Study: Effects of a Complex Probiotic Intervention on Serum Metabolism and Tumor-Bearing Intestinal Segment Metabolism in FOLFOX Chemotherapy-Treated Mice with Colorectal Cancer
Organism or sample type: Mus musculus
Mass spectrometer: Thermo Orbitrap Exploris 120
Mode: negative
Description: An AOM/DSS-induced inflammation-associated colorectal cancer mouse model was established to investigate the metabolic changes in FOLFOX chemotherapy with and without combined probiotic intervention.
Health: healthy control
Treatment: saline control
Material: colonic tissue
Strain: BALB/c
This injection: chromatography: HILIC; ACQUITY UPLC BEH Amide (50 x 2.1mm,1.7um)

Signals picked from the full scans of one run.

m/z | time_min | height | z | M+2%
370.230 | 2.03 | 1.7e5 | - | -
156.990 | 2.04 | 1.2e6 | - | -
201.025 | 2.04 | 1.1e6 | - | -
217.002 | 2.04 | 1.0e6 | - | -
485.090 | 2.04 | 5.4e5 | 1 | -
349.075 | 2.04 | 4.9e5 | - | -
233.029 | 2.04 | 2.8e5 | - | -
171.014 | 2.04 | 2.8e5 | - | -
231.035 | 2.04 | 2.0e5 | - | -
557.134 | 2.04 | 1.9e5 | - | -
171.040 | 2.04 | 1.9e5 | - | -
432.090 | 2.04 | 1.8e5 | - | -
131.071 | 2.04 | 1.6e5 | - | -
521.259 | 2.04 | 1.5e5 | - | -
226.996 | 2.05 | 2.1e6 | - | -
134.894 | 2.05 | 7.7e5 | - | -
129.019 | 2.05 | 6.0e5 | - | -
160.061 | 2.05 | 4.8e5 | - | -
365.049 | 2.05 | 3.6e5 | - | -
136.891 | 2.05 | 2.6e5 | - | -
174.001 | 2.05 | 2.6e5 | - | -
147.066 | 2.05 | 2.3e5 | - | -
95.025 | 2.05 | 1.7e5 | - | -
573.106 | 2.05 | 1.5e5 | - | -
201.057 | 2.06 | 2.0e6 | - | -
287.057 | 2.06 | 1.8e6 | 1 | 4
151.061 | 2.06 | 1.4e6 | - | -
352.050 | 2.06 | 9.1e5 | 1 | -
284.061 | 2.06 | 9.1e5 | - | -
228.993 | 2.06 | 7.2e5 | - | -
368.023 | 2.06 | 6.1e5 | - | -
200.061 | 2.06 | 4.9e5 | - | -
286.061 | 2.06 | 3.6e5 | - | -
246.991 | 2.06 | 3.0e5 | - | -
257.042 | 2.06 | 2.5e5 | - | -
111.947 | 2.06 | 2.2e5 | - | -
325.031 | 2.06 | 2.2e5 | - | -
174.016 | 2.06 | 2.1e5 | - | -
249.078 | 2.07 | 1.5e6 | 1 | -
302.054 | 2.07 | 8.0e5 | - | -
